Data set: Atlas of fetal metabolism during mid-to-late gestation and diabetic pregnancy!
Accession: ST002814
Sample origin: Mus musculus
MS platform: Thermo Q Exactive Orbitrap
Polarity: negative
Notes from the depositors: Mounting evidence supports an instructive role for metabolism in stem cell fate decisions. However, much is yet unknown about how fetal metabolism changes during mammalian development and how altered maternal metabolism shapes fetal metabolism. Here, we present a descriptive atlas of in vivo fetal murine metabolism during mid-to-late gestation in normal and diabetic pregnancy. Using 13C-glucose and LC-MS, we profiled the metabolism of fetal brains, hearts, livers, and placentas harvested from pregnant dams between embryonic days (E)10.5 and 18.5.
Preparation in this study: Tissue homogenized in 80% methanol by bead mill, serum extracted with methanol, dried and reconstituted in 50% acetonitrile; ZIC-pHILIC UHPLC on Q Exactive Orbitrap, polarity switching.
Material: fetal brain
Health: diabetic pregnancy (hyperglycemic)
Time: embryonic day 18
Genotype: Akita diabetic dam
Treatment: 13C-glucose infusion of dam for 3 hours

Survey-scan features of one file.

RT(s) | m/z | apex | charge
581 | 317.0981 | 1.1e5 | -
581 | 378.9803 | 9.6e4 | -
581 | 254.9904 | 9.3e4 | -
581 | 766.0169 | 8.8e4 | 1
581 | 230.9958 | 8.1e4 | -
581 | 336.9989 | 7.5e4 | -
581 | 160.9607 | 6.0e4 | -
581 | 360.0084 | 5.5e4 | -
581 | 415.0751 | 4.6e4 | -
581 | 787.9945 | 3.6e4 | -
581 | 308.9775 | 3.0e4 | -
581 | 414.9760 | 2.6e4 | -
581 | 496.9310 | 2.4e4 | -
581 | 505.6884 | 2.4e4 | 3
581 | 511.0032 | 2.3e4 | -
581 | 470.1086 | 2.2e4 | -
584 | 296.0072 | 1.1e5 | -
584 | 281.0036 | 4.8e4 | -
584 | 393.0066 | 4.8e4 | -
584 | 742.0661 | 4.5e4 | -
584 | 259.0686 | 4.5e4 | -
584 | 182.9795 | 4.3e4 | -
584 | 259.0331 | 3.9e4 | -
584 | 220.9822 | 2.8e4 | -
584 | 549.9361 | 2.7e4 | -
584 | 263.0410 | 2.5e4 | -
584 | 260.1244 | 2.5e4 | -
584 | 302.0639 | 2.5e4 | -
584 | 748.0531 | 1.9e4 | -
584 | 349.0530 | 1.8e4 | -
584 | 282.9616 | 1.7e4 | -
584 | 281.2672 | 1.5e4 | -
584 | 205.1587 | 1.2e4 | -
588 | 316.0332 | 7.0e4 | -
588 | 569.1315 | 5.5e4 | -
588 | 205.0341 | 5.0e4 | -
588 | 184.8933 | 5.0e4 | -
588 | 545.1005 | 4.7e4 | -
588 | 373.0991 | 3.4e4 | -
588 | 262.9620 | 3.3e4 | -
588 | 149.0077 | 2.8e4 | -
588 | 361.0173 | 1.7e4 | -
591 | 182.8983 | 1.6e5 | -
591 | 302.9441 | 1.4e5 | -
591 | 182.9905 | 1.2e5 | -
591 | 566.1218 | 8.3e4 | 1
591 | 274.1402 | 4.2e4 | -
591 | 118.9971 | 4.2e4 | -
591 | 184.9517 | 4.2e4 | -
591 | 182.9461 | 3.7e4 | -
591 | 585.0936 | 3.4e4 | -
591 | 401.0810 | 3.2e4 | -
591 | 341.1083 | 3.2e4 | -
591 | 94.9546 | 2.8e4 | -
591 | 243.0621 | 2.7e4 | -
591 | 629.2731 | 2.3e4 | -
591 | 400.9629 | 2.0e4 | -
591 | 407.0530 | 1.7e4 | -
591 | 123.9007 | 1.6e4 | -
594 | 495.1090 | 1.7e5 | 1
594 | 492.0848 | 1.3e5 | 1
594 | 479.0363 | 8.5e4 | -
594 | 545.1482 | 8.2e4 | -
594 | 705.1492 | 8.2e4 | -
594 | 513.1200 | 7.3e4 | 1
594 | 727.1317 | 7.3e4 | -
594 | 130.5330 | 7.1e4 | -
594 | 200.0551 | 6.9e4 | -
594 | 129.0417 | 6.5e4 | -
594 | 121.5181 | 6.5e4 | -
594 | 108.0364 | 6.3e4 | -
594 | 475.0850 | 6.1e4 | -
594 | 75.7707 | 5.7e4 | -
594 | 444.1011 | 5.6e4 | -
594 | 187.9944 | 5.5e4 | -
594 | 521.0186 | 5.4e4 | -
594 | 244.0453 | 5.2e4 | -
594 | 810.0777 | 4.6e4 | -
594 | 459.0642 | 4.3e4 | -
594 | 832.0575 | 4.1e4 | -
594 | 514.1694 | 4.0e4 | -
594 | 156.0288 | 3.6e4 | -
594 | 401.2751 | 3.5e4 | -
594 | 184.8915 | 3.4e4 | -
594 | 415.5193 | 3.2e4 | -
594 | 155.0442 | 3.0e4 | -
594 | 114.0182 | 2.8e4 | -
594 | 226.0344 | 2.6e4 | -
594 | 129.0372 | 2.3e4 | -
594 | 615.2572 | 2.2e4 | -
594 | 408.0886 | 2.1e4 | -
594 | 230.9853 | 1.9e4 | -
594 | 125.0230 | 1.3e4 | -
597 | 423.0412 | 2.2e5 | 1
597 | 629.1549 | 1.5e5 | -
597 | 303.0969 | 1.0e5 | -
597 | 347.0463 | 9.1e4 | -
597 | 288.0828 | 8.1e4 | -
597 | 96.0076 | 5.6e4 | -
597 | 341.0379 | 5.0e4 | -
597 | 341.0294 | 4.7e4 | -
597 | 381.0601 | 3.1e4 | -
597 | 303.0485 | 3.0e4 | -
597 | 156.0653 | 2.5e4 | -
597 | 505.0759 | 2.2e4 | -
597 | 226.9530 | 2.1e4 | -
597 | 117.0543 | 2.0e4 | -
597 | 130.0406 | 1.7e4 | -
597 | 94.9821 | 1.4e4 | -
597 | 144.9660 | 1.2e4 | -
600 | 182.9548 | 1.3e5 | -
600 | 168.9799 | 7.7e4 | -
600 | 211.9954 | 5.1e4 | -
600 | 330.0218 | 4.0e4 | -
600 | 338.0652 | 2.6e4 | -
600 | 195.0068 | 2.3e4 | -
600 | 127.0499 | 1.6e4 | -
604 | 593.1569 | 7.7e4 | -
604 | 387.0437 | 4.0e4 | -
604 | 915.2332 | 3.3e4 | -
604 | 157.0491 | 2.8e4 | -
604 | 144.0288 | 2.3e4 | -
604 | 163.0237 | 1.3e4 | -
607 | 271.0565 | 1.4e5 | -
607 | 667.0626 | 1.1e5 | 1
607 | 298.0230 | 8.9e4 | -
607 | 259.0123 | 5.1e4 | -
607 | 184.9515 | 3.7e4 | -
607 | 569.5506 | 3.4e4 | -
607 | 184.9532 | 3.3e4 | -
607 | 380.0140 | 3.3e4 | -
607 | 94.9693 | 1.5e4 | -
610 | 731.1018 | 1.5e5 | 1
610 | 306.0664 | 9.8e4 | -
610 | 254.9809 | 9.4e4 | -
610 | 655.1076 | 8.8e4 | 1
610 | 182.9875 | 8.5e4 | -
610 | 649.0962 | 6.0e4 | -
610 | 393.0781 | 5.5e4 | -
610 | 318.0931 | 5.2e4 | -
610 | 356.3863 | 4.9e4 | 3
610 | 753.0836 | 4.6e4 | 1
610 | 822.2303 | 3.2e4 | -
610 | 333.0275 | 2.9e4 | -
610 | 210.0326 | 2.5e4 | -
610 | 829.0774 | 2.3e4 | -
610 | 203.0424 | 2.1e4 | -
610 | 70.3483 | 2.0e4 | -
610 | 329.0272 | 2.0e4 | -
610 | 747.0705 | 1.9e4 | -
610 | 611.5378 | 1.9e4 | -
610 | 152.7870 | 1.8e4 | -
610 | 304.0609 | 1.8e4 | -
610 | 682.1124 | 1.6e4 | -
610 | 775.0653 | 1.5e4 | -
610 | 215.0552 | 1.2e4 | -
613 | 588.0732 | 1.8e5 | 1
613 | 353.0035 | 1.5e5 | -
613 | 744.0819 | 8.2e4 | 1
613 | 371.5371 | 5.7e4 | -
613 | 275.0875 | 3.8e4 | -
613 | 175.9974 | 3.6e4 | -
613 | 554.1209 | 3.4e4 | -
613 | 293.5335 | 3.1e4 | -
613 | 140.0703 | 2.8e4 | -
613 | 200.9852 | 2.3e4 | -
613 | 267.0378 | 2.0e4 | -
613 | 671.0789 | 2.0e4 | -
613 | 677.0898 | 2.0e4 | -
616 | 262.9526 | 2.3e5 | -
616 | 210.9712 | 1.2e5 | -
616 | 288.9490 | 1.1e5 | -
616 | 204.9977 | 9.2e4 | -
616 | 610.1111 | 6.3e4 | -
616 | 351.0560 | 6.0e4 | -
616 | 340.9297 | 5.4e4 | -
616 | 304.0779 | 4.6e4 | -
616 | 714.2424 | 3.4e4 | -
616 | 287.9525 | 3.2e4 | -
616 | 209.9748 | 3.2e4 | -
616 | 281.0144 | 2.7e4 | -
616 | 366.9258 | 2.7e4 | -
616 | 184.0601 | 2.6e4 | -
616 | 263.9518 | 2.3e4 | -
616 | 270.9383 | 2.3e4 | -
616 | 362.0310 | 1.7e4 | -
620 | 247.0564 | 1.9e5 | 1
620 | 78.9576 | 1.7e5 | -
620 | 313.0033 | 8.7e4 | -
620 | 194.9048 | 8.2e4 | -
620 | 201.1347 | 6.4e4 | -
620 | 186.9638 | 5.5e4 | -
620 | 229.0457 | 3.7e4 | -
620 | 228.9204 | 2.8e4 | -
620 | 184.9687 | 2.2e4 | -
623 | 246.0611 | 2.0e5 | -
623 | 166.9738 | 2.0e5 | -
623 | 401.0491 | 1.1e5 | -
623 | 365.0349 | 7.6e4 | -
623 | 390.9803 | 5.2e4 | -
